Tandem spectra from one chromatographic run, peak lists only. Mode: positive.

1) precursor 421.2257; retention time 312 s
{"msms": [[141.0640, 0.032], [146.9577, 0.456], [164.9695, 0.016], [203.0249, 0.095], [221.0371, 0.300], [222.0412, 0.025], [321.1317, 0.684], [322.1350, 0.088], [323.1369, 0.015], [421.2248, 1.000]]}

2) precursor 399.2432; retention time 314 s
{"msms": [[83.0539, 0.166], [95.0550, 0.070], [98.9560, 0.768], [101.0673, 0.373], [116.9668, 0.052], [124.9740, 0.221], [142.9850, 0.356], [163.0881, 0.057], [199.0535, 1.000], [200.0593, 0.123], [243.0842, 0.094], [283.1918, 0.048], [299.1502, 0.173], [339.1774, 0.096]]}

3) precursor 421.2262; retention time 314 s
{"msms": [[71.0537, 0.021], [88.0817, 0.077], [141.0648, 0.040], [146.9578, 0.620], [203.0252, 0.125], [221.0368, 0.314], [222.0409, 0.042], [321.1324, 0.738], [322.1334, 0.150], [333.1595, 0.037], [351.1733, 0.075], [369.1873, 0.085], [370.1925, 0.025], [421.2252, 1.000]]}

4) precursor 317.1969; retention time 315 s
{"msms": [[93.0400, 0.065], [121.0729, 0.071], [131.0586, 0.056], [133.0758, 0.119], [145.0774, 0.064], [147.0932, 0.043], [149.0736, 0.093], [187.0913, 0.083], [211.1281, 0.059], [255.1946, 0.175], [257.1728, 0.052], [271.1884, 0.048], [315.1773, 0.043], [317.1956, 1.000]]}

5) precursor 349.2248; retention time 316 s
{"msms": [[105.0411, 0.012], [155.0622, 0.016], [159.0915, 0.031], [173.1122, 0.015], [197.1126, 0.018], [209.0962, 0.058], [211.1295, 0.019], [235.1163, 0.016], [253.1791, 0.146], [254.1843, 0.049], [265.1190, 0.013], [308.2462, 0.017], [347.2407, 0.013], [349.2241, 1.000]]}

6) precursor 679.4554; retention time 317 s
{"msms": [[349.2249, 1.000], [350.2282, 0.482], [351.2349, 0.073], [353.1987, 0.210], [354.2029, 0.045], [357.2445, 0.027], [679.4591, 0.024]]}

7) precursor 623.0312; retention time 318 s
{"msms": [[331.9424, 0.110], [349.2257, 0.180], [351.9514, 0.072], [393.9624, 0.193], [413.9703, 0.111], [415.9666, 0.124], [455.9835, 0.189], [457.9774, 0.064], [475.9880, 0.211], [477.9843, 0.326], [540.0041, 0.934], [541.0000, 0.047], [558.0151, 0.289], [623.0318, 1.000]]}

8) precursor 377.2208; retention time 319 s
{"msms": [[107.0595, 0.011], [128.9934, 0.020], [189.0804, 0.012], [209.1008, 0.015], [236.1425, 0.013], [293.1989, 0.011], [329.1970, 0.012], [339.1842, 0.013], [339.9803, 0.012], [345.1906, 0.030], [347.2072, 0.039], [375.2033, 0.011], [375.2426, 0.015], [377.2205, 1.000]]}

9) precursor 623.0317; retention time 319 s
{"msms": [[291.9295, 0.047], [331.9426, 0.079], [351.9543, 0.075], [393.9627, 0.190], [413.9691, 0.093], [415.9658, 0.100], [455.9805, 0.145], [457.9777, 0.061], [475.9865, 0.183], [477.9845, 0.295], [540.0029, 0.780], [541.0047, 0.098], [558.0145, 0.254], [623.0306, 1.000]]}

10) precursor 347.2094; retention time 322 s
{"msms": [[187.0572, 0.028], [215.0523, 0.078], [219.0474, 0.036], [233.0640, 0.209], [243.0488, 0.039], [261.0602, 0.159], [285.0590, 0.025], [303.0726, 0.083], [312.0521, 0.037], [315.0354, 0.079], [327.0743, 0.134], [330.0614, 0.114], [345.0865, 0.043], [347.2077, 1.000]]}

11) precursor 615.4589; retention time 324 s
{"msms": [[171.0930, 0.074], [253.1787, 0.076], [269.1759, 0.073], [279.2158, 0.074], [299.1843, 0.064], [315.1788, 0.084], [317.1992, 0.131], [319.2137, 1.000], [320.2208, 0.191], [321.2257, 0.058], [341.1946, 0.163], [342.1971, 0.071], [347.2055, 0.145], [613.3382, 0.060]]}

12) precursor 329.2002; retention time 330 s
{"msms": [[145.0403, 0.034], [157.0413, 0.046], [171.0584, 0.175], [172.0621, 0.027], [187.0912, 1.000], [188.0943, 0.121], [199.0923, 0.126], [209.1140, 0.040], [213.1095, 0.228], [214.1123, 0.030], [226.1188, 0.023], [227.1257, 0.138], [269.1752, 0.075], [329.1993, 0.029]]}

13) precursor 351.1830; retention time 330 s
{"msms": [[105.0431, 0.045], [153.0637, 0.042], [173.1084, 0.053], [191.1570, 0.081], [349.1916, 0.057], [351.1825, 1.000]]}

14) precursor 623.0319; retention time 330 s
{"msms": [[289.9316, 0.056], [331.9451, 0.076], [351.9497, 0.056], [393.9618, 0.137], [413.9713, 0.075], [415.9637, 0.120], [455.9810, 0.128], [457.9758, 0.045], [475.9872, 0.188], [477.9844, 0.276], [540.0035, 0.749], [541.0096, 0.073], [558.0125, 0.272], [623.0317, 1.000]]}

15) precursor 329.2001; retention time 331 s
{"msms": [[109.0734, 0.115], [147.0562, 0.101], [149.0721, 0.247], [157.0415, 0.069], [171.0595, 0.249], [175.0894, 0.079], [187.0916, 1.000], [188.0955, 0.112], [189.1047, 0.133], [199.0908, 0.123], [213.1085, 0.324], [227.1254, 0.104], [269.1766, 0.066], [271.1913, 0.393]]}

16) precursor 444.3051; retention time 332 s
{"msms": [[81.0375, 0.053], [91.0240, 0.069], [95.0542, 0.042], [97.0723, 0.057], [119.0223, 0.161], [123.0182, 0.178], [136.0505, 1.000], [137.0559, 0.065], [147.0211, 0.133], [165.0327, 0.647], [166.0350, 0.083], [173.0765, 0.057], [182.0599, 0.469], [183.0619, 0.057]]}

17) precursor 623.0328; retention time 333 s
{"msms": [[287.9325, 0.051], [331.9411, 0.085], [351.9497, 0.067], [393.9635, 0.165], [413.9702, 0.121], [415.9655, 0.101], [455.9814, 0.167], [457.9732, 0.052], [475.9884, 0.164], [477.9828, 0.285], [540.0046, 0.856], [541.0029, 0.109], [558.0157, 0.229], [623.0316, 1.000]]}

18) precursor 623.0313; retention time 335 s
{"msms": [[289.9313, 0.060], [331.9395, 0.063], [351.9509, 0.080], [353.9429, 0.055], [393.9629, 0.167], [413.9711, 0.093], [415.9666, 0.115], [455.9829, 0.135], [475.9890, 0.150], [477.9845, 0.327], [540.0025, 0.909], [541.0093, 0.050], [558.0120, 0.275], [623.0317, 1.000]]}

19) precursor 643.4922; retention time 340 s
{"msms": [[115.0614, 0.063], [187.0876, 0.049], [315.1849, 0.079], [329.1984, 0.092], [329.2372, 0.186], [330.2371, 0.170], [331.2042, 0.046], [333.2287, 1.000], [334.2345, 0.349], [335.2016, 0.048], [335.2349, 0.064], [515.3188, 0.048], [641.3241, 0.045], [641.5469, 0.053]]}

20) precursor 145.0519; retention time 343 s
{"msms": [[113.0036, 0.052], [128.0240, 1.000], [129.0197, 0.254], [130.0140, 0.048], [145.0530, 0.249]]}

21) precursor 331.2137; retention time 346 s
{"msms": [[199.1282, 0.050], [203.0896, 0.065], [329.2351, 0.104], [331.2134, 1.000]]}

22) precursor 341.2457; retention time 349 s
{"msms": [[95.0598, 0.065], [107.0564, 0.041], [119.0595, 0.049], [139.0896, 0.041], [169.0793, 0.053], [188.0956, 0.078], [197.1045, 0.046], [274.2401, 0.063], [319.1807, 0.049], [320.1862, 0.040], [330.1976, 0.044], [341.2455, 1.000]]}

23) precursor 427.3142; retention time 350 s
{"msms": [[105.0416, 1.000], [106.0437, 0.051], [107.9379, 0.043], [122.0696, 0.366], [135.0911, 0.065], [157.0775, 0.049], [173.0744, 0.100], [175.0898, 0.046], [195.0987, 0.042], [239.1573, 0.042], [267.1588, 0.174], [285.1676, 0.046], [363.2937, 0.049], [427.3098, 0.040]]}

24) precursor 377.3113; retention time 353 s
{"msms": [[81.0386, 0.054], [93.0407, 0.057], [107.0571, 0.077], [142.0543, 0.046], [149.1090, 0.093], [157.0782, 1.000], [158.0820, 0.108], [159.0941, 0.605], [160.0982, 0.094], [171.0942, 0.090], [197.1124, 0.112], [251.1632, 0.078], [253.1794, 0.055], [377.3109, 0.708]]}

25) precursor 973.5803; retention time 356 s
{"msms": [[111.0536, 0.041], [134.9794, 0.032], [299.1917, 0.028], [353.2534, 0.079], [553.3085, 0.053], [571.3056, 0.056], [644.0178, 0.078], [699.4133, 0.075], [827.4789, 0.090], [828.4901, 0.064], [971.2298, 0.028], [971.5513, 0.061], [973.5794, 1.000]]}

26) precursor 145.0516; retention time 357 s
{"msms": [[101.0098, 0.070], [128.0235, 1.000], [129.0214, 0.207], [130.0141, 0.038], [145.0527, 0.312]]}

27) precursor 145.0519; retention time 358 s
{"msms": [[128.0233, 1.000], [129.0196, 0.142], [130.0140, 0.036], [145.0523, 0.238]]}

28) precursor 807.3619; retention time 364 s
{"msms": [[135.0172, 0.322], [184.0513, 0.112], [247.0780, 1.000], [248.0812, 0.144], [359.1375, 0.827], [360.1391, 0.211], [361.1414, 0.035], [471.1935, 0.436], [472.1965, 0.107], [583.2505, 0.205], [584.2543, 0.085], [695.3063, 0.122], [696.3095, 0.065], [807.3617, 0.457]]}

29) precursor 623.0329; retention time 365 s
{"msms": [[289.9281, 0.072], [331.9437, 0.114], [351.9495, 0.093], [393.9641, 0.199], [413.9713, 0.155], [415.9645, 0.126], [455.9818, 0.122], [457.9770, 0.057], [475.9886, 0.176], [477.9851, 0.349], [540.0038, 0.883], [541.0044, 0.074], [558.0138, 0.249], [623.0322, 1.000]]}

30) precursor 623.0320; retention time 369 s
{"msms": [[331.9420, 0.081], [393.9627, 0.132], [413.9678, 0.091], [415.9669, 0.104], [455.9825, 0.153], [457.9781, 0.048], [475.9860, 0.177], [477.9851, 0.335], [540.0032, 0.901], [541.0045, 0.087], [558.0165, 0.256], [623.0309, 1.000]]}

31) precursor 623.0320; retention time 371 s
{"msms": [[289.9294, 0.055], [331.9438, 0.081], [351.9485, 0.089], [393.9630, 0.169], [395.9604, 0.049], [413.9700, 0.117], [415.9647, 0.118], [455.9807, 0.152], [475.9884, 0.180], [477.9871, 0.335], [540.0029, 0.958], [541.0056, 0.059], [558.0160, 0.257], [623.0313, 1.000]]}

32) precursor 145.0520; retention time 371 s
{"msms": [[91.0243, 0.034], [128.0236, 1.000], [129.0214, 0.207], [130.0232, 0.047], [145.0509, 0.419]]}

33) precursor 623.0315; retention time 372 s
{"msms": [[331.9426, 0.098], [351.9507, 0.064], [353.9480, 0.056], [393.9630, 0.283], [413.9727, 0.178], [415.9659, 0.139], [455.9808, 0.212], [457.9756, 0.080], [475.9913, 0.220], [477.9845, 0.389], [540.0042, 1.000], [541.0072, 0.095], [558.0143, 0.306], [623.0315, 0.948]]}

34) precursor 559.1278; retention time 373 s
{"msms": [[223.0435, 0.306], [224.0477, 0.110], [225.0417, 0.125], [226.0424, 0.065], [283.0327, 0.089], [285.9948, 0.108], [286.9943, 0.142], [299.0539, 0.116], [301.0482, 0.135], [301.1996, 0.323], [355.0591, 0.092], [357.0605, 0.253], [358.0565, 0.105], [559.1300, 1.000]]}

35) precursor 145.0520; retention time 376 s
{"msms": [[95.0186, 0.033], [101.0079, 0.037], [115.0300, 0.040], [128.0233, 1.000], [129.0238, 0.193], [145.0519, 0.218]]}

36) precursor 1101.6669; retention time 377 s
{"msms": [[297.1617, 0.008], [425.2347, 0.009], [553.3347, 0.033], [554.3370, 0.013], [571.3059, 0.042], [572.3121, 0.012], [681.3884, 0.009], [699.3906, 0.059], [700.4023, 0.020], [827.4841, 0.063], [828.4763, 0.019], [955.5663, 0.039], [956.5815, 0.012], [1101.6659, 1.000]]}

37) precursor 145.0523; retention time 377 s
{"msms": [[77.0074, 0.050], [101.0093, 0.065], [126.0130, 0.039], [128.0238, 1.000], [129.0201, 0.272], [145.0523, 0.297]]}

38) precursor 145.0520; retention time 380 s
{"msms": [[77.0057, 0.042], [101.0094, 0.035], [105.0163, 0.042], [128.0239, 1.000], [129.0209, 0.319], [145.0512, 0.283]]}

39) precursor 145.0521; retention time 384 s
{"msms": [[101.0081, 0.062], [102.0125, 0.037], [128.0240, 1.000], [129.0248, 0.282], [130.0143, 0.042], [145.0505, 0.196]]}

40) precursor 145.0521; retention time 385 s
{"msms": [[77.0073, 0.055], [101.0101, 0.037], [102.0068, 0.036], [106.0206, 0.029], [121.9385, 0.044], [128.0235, 1.000], [129.0227, 0.265], [145.0515, 0.117]]}

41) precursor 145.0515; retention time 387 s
{"msms": [[62.8959, 0.035], [77.0065, 0.052], [119.0225, 0.077], [128.0236, 1.000], [129.0232, 0.335], [145.0516, 0.319]]}

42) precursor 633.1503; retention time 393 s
{"msms": [[162.8867, 0.077], [235.1074, 0.046], [335.2097, 0.041], [633.1496, 1.000]]}

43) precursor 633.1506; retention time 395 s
{"msms": [[176.0469, 0.013], [218.0575, 0.009], [224.0463, 0.017], [225.0386, 0.009], [269.1762, 0.009], [301.0408, 0.015], [302.0475, 0.010], [343.0065, 0.012], [355.0618, 0.029], [356.0583, 0.019], [357.0565, 0.030], [630.4879, 0.010], [631.4185, 0.010], [633.1506, 1.000]]}

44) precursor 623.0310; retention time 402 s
{"msms": [[289.9301, 0.047], [331.9429, 0.077], [351.9528, 0.051], [393.9623, 0.164], [413.9684, 0.100], [415.9659, 0.121], [455.9825, 0.147], [457.9766, 0.080], [475.9897, 0.165], [477.9836, 0.336], [540.0040, 0.820], [541.0074, 0.074], [558.0157, 0.248], [623.0323, 1.000]]}

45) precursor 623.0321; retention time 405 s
{"msms": [[331.9445, 0.071], [333.9381, 0.055], [351.9487, 0.076], [393.9626, 0.187], [413.9697, 0.141], [415.9684, 0.106], [455.9827, 0.173], [457.9754, 0.055], [475.9881, 0.195], [477.9850, 0.285], [540.0034, 0.890], [541.0033, 0.080], [558.0162, 0.266], [623.0308, 1.000]]}

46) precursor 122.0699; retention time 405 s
{"msms": [[55.9510, 0.060], [77.0069, 0.722], [78.0060, 0.089], [79.0215, 0.250], [80.0278, 0.154], [83.0309, 0.087], [95.0199, 0.165], [96.0205, 0.071], [103.0255, 0.823], [104.0284, 0.054], [105.0166, 0.556], [105.0416, 1.000], [106.0453, 0.116]]}

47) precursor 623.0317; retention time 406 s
{"msms": [[289.9275, 0.085], [329.9453, 0.064], [331.9420, 0.114], [351.9496, 0.106], [393.9612, 0.194], [413.9698, 0.123], [415.9659, 0.126], [455.9830, 0.228], [475.9885, 0.218], [477.9858, 0.380], [540.0059, 0.903], [541.0016, 0.111], [558.0125, 0.280], [623.0334, 1.000]]}

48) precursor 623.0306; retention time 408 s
{"msms": [[287.9345, 0.049], [331.9438, 0.087], [351.9521, 0.062], [393.9616, 0.158], [413.9699, 0.114], [415.9661, 0.125], [455.9802, 0.163], [457.9790, 0.078], [475.9917, 0.161], [477.9849, 0.284], [540.0040, 0.898], [541.0111, 0.113], [558.0132, 0.284], [623.0317, 1.000]]}

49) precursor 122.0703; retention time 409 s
{"msms": [[77.0068, 0.488], [79.0229, 0.418], [80.0187, 0.137], [95.0203, 0.241], [96.0220, 0.052], [103.0261, 0.708], [104.0281, 0.069], [105.0168, 0.520], [105.0416, 1.000], [106.0182, 0.063], [106.0465, 0.177]]}

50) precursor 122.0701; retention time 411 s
{"msms": [[77.0073, 0.401], [79.0219, 0.522], [80.0202, 0.182], [95.0198, 0.267], [96.0158, 0.053], [103.0258, 0.435], [104.0278, 0.057], [105.0172, 0.377], [105.0413, 1.000], [106.0137, 0.065], [106.0447, 0.069]]}

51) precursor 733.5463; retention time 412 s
{"msms": [[163.9851, 0.046], [171.0954, 0.029], [176.0448, 0.041], [179.0596, 0.030], [184.0518, 0.270], [447.3108, 0.030], [597.4780, 0.062], [730.5377, 0.029], [731.4975, 0.031], [731.5769, 0.038], [733.5466, 1.000]]}

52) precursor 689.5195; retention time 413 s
{"msms": [[121.0765, 0.044], [175.0353, 0.051], [186.8781, 0.048], [263.1476, 0.046], [353.2622, 0.063], [549.4846, 0.365], [550.4960, 0.126], [589.4664, 0.063], [686.4368, 0.083], [687.5140, 0.048], [689.5182, 1.000]]}

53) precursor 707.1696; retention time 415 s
{"msms": [[105.0447, 0.011], [123.0901, 0.012], [175.0132, 0.010], [184.0522, 0.012], [225.0450, 0.012], [251.1083, 0.011], [355.0597, 0.021], [356.0621, 0.013], [357.0599, 0.030], [501.1903, 0.010], [622.0179, 0.019], [705.4359, 0.012], [705.5089, 0.028], [707.1711, 1.000]]}

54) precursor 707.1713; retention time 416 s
{"msms": [[184.0513, 0.009], [184.9574, 0.009], [223.0490, 0.009], [284.8001, 0.014], [299.0496, 0.010], [355.0559, 0.016], [356.0640, 0.012], [357.0591, 0.015], [361.0186, 0.010], [437.1879, 0.012], [622.0299, 0.017], [705.3625, 0.011], [705.5334, 0.018], [707.1707, 1.000]]}

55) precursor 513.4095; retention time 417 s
{"msms": [[151.1262, 0.040], [175.0170, 0.047], [184.8659, 0.075], [184.9612, 0.084], [223.0793, 0.068], [256.2495, 0.127], [257.2544, 0.064], [283.2503, 0.085], [284.2522, 0.047], [308.8259, 0.041], [511.2692, 0.045], [513.4106, 1.000]]}

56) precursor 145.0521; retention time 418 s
{"msms": [[77.0063, 0.071], [95.0202, 0.043], [105.0151, 0.026], [119.0219, 0.029], [120.0199, 0.025], [121.9400, 0.022], [128.0237, 1.000], [129.0202, 0.258], [130.0181, 0.035], [145.0509, 0.300]]}

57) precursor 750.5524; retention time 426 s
{"msms": [[496.3247, 0.007], [750.5527, 1.000]]}

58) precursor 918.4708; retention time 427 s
{"msms": [[750.5532, 1.000], [751.5569, 0.450], [752.5603, 0.111]]}

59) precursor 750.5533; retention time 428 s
{"msms": [[496.3216, 0.009], [750.5523, 1.000]]}

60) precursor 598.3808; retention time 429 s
{"msms": [[99.0199, 0.032], [103.0268, 0.039], [105.0420, 1.000], [106.0440, 0.186], [122.0701, 0.781], [123.0308, 0.084], [124.0121, 0.034], [175.0116, 0.031], [176.0462, 0.061], [181.0642, 0.043], [184.8654, 0.033], [319.2177, 0.032], [595.3851, 0.232], [596.3875, 0.129]]}

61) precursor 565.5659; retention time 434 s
{"msms": [[175.0120, 0.053], [267.2565, 0.038], [281.2806, 0.122], [282.2651, 1.000], [283.2689, 0.241], [299.2917, 0.368], [309.3122, 0.211], [310.2982, 0.854], [311.3008, 0.094], [327.3267, 0.178], [328.3270, 0.073], [562.4025, 0.063], [563.3720, 0.063], [565.5721, 0.054]]}

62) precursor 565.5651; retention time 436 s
{"msms": [[122.0711, 0.042], [133.9919, 0.043], [281.2808, 0.131], [282.2647, 0.966], [283.2681, 0.289], [299.2927, 0.269], [300.2990, 0.058], [309.3135, 0.203], [310.2996, 1.000], [311.3022, 0.281], [327.3234, 0.200], [328.3312, 0.051], [563.3553, 0.046], [565.5643, 0.138]]}

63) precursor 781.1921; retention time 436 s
{"msms": [[86.0654, 0.029], [122.0704, 0.034], [184.0534, 0.193], [355.0586, 0.025], [356.0603, 0.039], [357.0553, 0.022], [358.0659, 0.018], [437.1874, 0.029], [575.3714, 0.018], [687.4871, 0.017], [777.5750, 0.023], [778.7656, 0.018], [779.5529, 0.030], [781.1898, 1.000]]}

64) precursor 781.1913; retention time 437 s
{"msms": [[184.0511, 0.067], [225.0347, 0.010], [255.1058, 0.015], [299.0469, 0.011], [339.1665, 0.010], [355.0586, 0.019], [356.0670, 0.011], [357.0585, 0.022], [361.0216, 0.011], [371.0894, 0.010], [372.0875, 0.012], [373.0840, 0.010], [777.5806, 0.019], [781.1931, 1.000]]}

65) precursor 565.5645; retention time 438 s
{"msms": [[122.0696, 0.050], [281.2791, 0.131], [282.2655, 0.909], [283.2690, 0.236], [284.2739, 0.039], [299.2937, 0.228], [300.2967, 0.087], [309.3150, 0.167], [310.2981, 1.000], [311.3024, 0.179], [327.3256, 0.263], [328.3293, 0.064], [563.3743, 0.032], [565.5678, 0.120]]}

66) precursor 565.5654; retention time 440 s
{"msms": [[184.9561, 0.020], [281.2817, 0.186], [282.2652, 0.928], [283.2693, 0.170], [284.2734, 0.043], [299.2909, 0.224], [300.2959, 0.063], [309.3147, 0.165], [310.2989, 1.000], [311.3014, 0.276], [312.3047, 0.031], [327.3253, 0.273], [328.3286, 0.056], [565.5640, 0.104]]}

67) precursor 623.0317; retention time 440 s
{"msms": [[289.9262, 0.064], [331.9401, 0.071], [351.9488, 0.060], [393.9634, 0.139], [413.9651, 0.140], [415.9635, 0.107], [455.9837, 0.192], [475.9917, 0.167], [477.9845, 0.358], [478.9864, 0.057], [540.0048, 0.913], [541.0031, 0.082], [558.0154, 0.278], [623.0325, 1.000]]}

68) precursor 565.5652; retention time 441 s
{"msms": [[281.2816, 0.163], [282.2646, 1.000], [283.2683, 0.201], [299.2931, 0.215], [300.2974, 0.060], [309.3130, 0.174], [310.2988, 0.885], [311.3022, 0.187], [312.3064, 0.025], [327.3243, 0.218], [328.3286, 0.045], [565.5660, 0.100]]}

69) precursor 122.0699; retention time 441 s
{"msms": [[77.0067, 0.763], [78.0030, 0.080], [79.0225, 0.307], [80.0171, 0.112], [81.0126, 0.041], [95.0199, 0.212], [96.0217, 0.083], [103.0258, 0.778], [104.0308, 0.144], [104.9827, 0.042], [105.0167, 0.409], [105.0415, 1.000], [106.0467, 0.087]]}

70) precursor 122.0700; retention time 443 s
{"msms": [[77.0071, 0.834], [78.0042, 0.074], [79.0224, 0.552], [80.0194, 0.126], [95.0199, 0.222], [96.0225, 0.060], [103.0254, 0.623], [104.0291, 0.138], [105.0167, 0.641], [105.0411, 1.000], [106.0456, 0.279]]}

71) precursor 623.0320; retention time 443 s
{"msms": [[145.0521, 0.087], [282.2659, 0.094], [310.2985, 0.113], [331.9429, 0.082], [393.9642, 0.160], [413.9730, 0.099], [415.9646, 0.115], [455.9815, 0.124], [475.9874, 0.142], [477.9857, 0.458], [540.0027, 0.886], [541.0096, 0.118], [558.0120, 0.305], [623.0302, 1.000]]}

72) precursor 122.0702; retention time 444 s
{"msms": [[77.0073, 0.445], [78.0097, 0.042], [79.0227, 0.315], [80.0170, 0.065], [95.0212, 0.169], [103.0258, 0.958], [104.0304, 0.091], [105.0167, 0.343], [105.0413, 1.000], [106.0218, 0.043], [106.0441, 0.149]]}

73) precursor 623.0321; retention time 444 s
{"msms": [[310.2992, 0.092], [331.9423, 0.113], [351.9495, 0.082], [353.9474, 0.076], [393.9641, 0.277], [413.9719, 0.076], [415.9657, 0.127], [455.9818, 0.155], [475.9861, 0.100], [477.9856, 0.322], [540.0034, 0.893], [541.0025, 0.088], [558.0131, 0.256], [623.0331, 1.000]]}

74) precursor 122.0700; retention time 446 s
{"msms": [[77.0072, 0.409], [78.0120, 0.085], [79.0229, 0.419], [80.0205, 0.110], [95.0196, 0.195], [103.0248, 0.528], [104.0285, 0.094], [105.0161, 0.462], [105.0421, 1.000], [106.0202, 0.064], [106.0448, 0.174]]}

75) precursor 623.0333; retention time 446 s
{"msms": [[310.3005, 0.072], [331.9434, 0.089], [333.9427, 0.056], [393.9610, 0.206], [413.9687, 0.088], [415.9601, 0.056], [455.9812, 0.126], [457.9829, 0.056], [475.9881, 0.143], [477.9842, 0.297], [540.0031, 0.897], [541.0012, 0.084], [558.0128, 0.300], [623.0308, 1.000]]}

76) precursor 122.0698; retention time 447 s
{"msms": [[77.0071, 0.475], [79.0226, 0.245], [95.0206, 0.088], [96.0238, 0.064], [103.0250, 0.468], [104.0291, 0.059], [105.0165, 0.242], [105.0416, 1.000], [106.0435, 0.095]]}

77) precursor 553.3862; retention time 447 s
{"msms": [[105.0416, 0.088], [122.0728, 0.062], [162.0263, 0.060], [176.0456, 0.067], [184.8676, 0.071], [184.9590, 0.129], [313.1681, 0.206], [314.1768, 0.059], [550.6252, 1.000], [551.2507, 0.073], [551.3495, 0.730], [551.4780, 0.057], [551.6286, 0.450], [553.3788, 0.150]]}

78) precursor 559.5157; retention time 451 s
{"msms": [[72.0471, 0.048], [104.0407, 0.048], [105.0413, 0.096], [145.0510, 0.110], [176.0466, 0.045], [184.9615, 0.048], [204.0389, 0.055], [284.8951, 0.060], [557.3623, 0.047], [557.4384, 0.238], [557.4854, 0.122], [559.5140, 1.000]]}

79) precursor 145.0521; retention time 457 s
{"msms": [[62.8958, 0.053], [101.0093, 0.070], [121.9380, 0.039], [128.0238, 1.000], [129.0211, 0.235], [130.0204, 0.041], [145.0514, 0.322]]}

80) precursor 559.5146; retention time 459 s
{"msms": [[122.0675, 0.051], [145.0527, 0.084], [146.8875, 0.035], [170.9406, 0.040], [175.0106, 0.035], [184.9635, 0.039], [557.3142, 0.033], [557.3608, 0.038], [557.4362, 0.179], [557.4894, 0.137], [559.5120, 1.000]]}

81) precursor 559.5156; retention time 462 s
{"msms": [[122.0807, 0.033], [145.0538, 0.037], [162.0309, 0.036], [184.9575, 0.105], [251.1127, 0.038], [251.1458, 0.033], [557.4417, 0.167], [559.5147, 1.000]]}

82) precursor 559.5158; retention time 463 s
{"msms": [[86.0668, 0.028], [105.0402, 0.057], [133.9966, 0.028], [145.0548, 0.034], [175.0135, 0.030], [181.0633, 0.043], [184.8669, 0.039], [218.0596, 0.028], [289.0070, 0.027], [557.4335, 0.112], [557.4832, 0.029], [559.5159, 1.000]]}

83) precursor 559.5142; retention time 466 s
{"msms": [[122.0694, 0.040], [145.0518, 0.059], [162.0314, 0.038], [176.0052, 0.055], [176.0468, 0.084], [184.8693, 0.056], [184.9616, 0.053], [190.0261, 0.036], [192.9891, 0.043], [255.1114, 0.037], [284.7958, 0.049], [501.3506, 0.037], [557.4376, 0.203], [559.5136, 1.000]]}

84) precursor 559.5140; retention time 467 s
{"msms": [[122.0734, 0.055], [145.0533, 0.036], [162.0285, 0.030], [176.0447, 0.087], [184.9610, 0.032], [242.9224, 0.029], [265.2342, 0.034], [400.1673, 0.035], [557.4359, 0.067], [559.5172, 1.000]]}

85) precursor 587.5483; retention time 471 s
{"msms": [[105.0419, 0.035], [122.0720, 0.019], [123.0537, 0.019], [133.0619, 0.025], [160.9937, 0.019], [172.0136, 0.025], [175.0093, 0.019], [176.0473, 0.038], [181.0599, 0.024], [184.8699, 0.038], [247.1899, 0.022], [585.4548, 0.024], [585.5170, 0.030], [587.5462, 1.000]]}

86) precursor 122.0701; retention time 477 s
{"msms": [[77.0073, 0.317], [78.0116, 0.036], [79.0237, 0.408], [80.0262, 0.058], [95.0198, 0.205], [103.0246, 0.328], [104.0284, 0.110], [105.0159, 0.304], [105.0415, 1.000], [106.0175, 0.043], [106.0461, 0.097]]}

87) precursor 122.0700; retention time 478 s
{"msms": [[77.0070, 0.523], [78.0055, 0.057], [79.0233, 0.312], [83.0267, 0.071], [95.0189, 0.152], [103.0259, 0.675], [104.0287, 0.124], [105.0185, 0.247], [105.0416, 1.000], [106.0449, 0.188]]}

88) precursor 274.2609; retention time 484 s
{"msms": [[80.9177, 0.066], [88.0441, 0.104], [91.0220, 0.077], [102.0636, 0.063], [105.0401, 0.088], [106.0584, 0.150], [190.0849, 0.056], [191.0635, 0.134], [218.0885, 0.056], [230.1162, 0.092], [230.2295, 0.061], [254.2314, 0.125], [256.2461, 0.278], [274.2592, 1.000]]}

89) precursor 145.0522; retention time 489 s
{"msms": [[62.8955, 0.053], [74.9925, 0.020], [101.0097, 0.040], [103.9266, 0.023], [121.9390, 0.027], [128.0240, 1.000], [129.0217, 0.224], [130.0133, 0.030], [131.9349, 0.043], [145.0521, 0.228]]}

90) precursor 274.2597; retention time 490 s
{"msms": [[88.0471, 0.056], [106.0594, 0.071], [114.0635, 0.051], [191.0618, 0.071], [232.1146, 0.053], [233.1126, 0.056], [256.2479, 0.225], [274.2587, 1.000]]}

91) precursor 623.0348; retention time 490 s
{"msms": [[162.0289, 0.183], [176.0472, 0.140], [292.9019, 0.133], [393.9659, 0.353], [413.9718, 0.177], [415.9723, 0.119], [455.9778, 0.214], [475.9834, 0.202], [477.9845, 0.452], [540.0047, 1.000], [541.0001, 0.117], [558.0085, 0.373], [621.3157, 0.151], [623.0314, 1.000]]}

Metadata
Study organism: Several mushrooms species
MS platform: impact HD
Material: mushroom fruiting body tissue
Extract: methanol
Setting: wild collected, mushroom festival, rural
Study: Mount Pisgah Mushrooms 2019 Samples
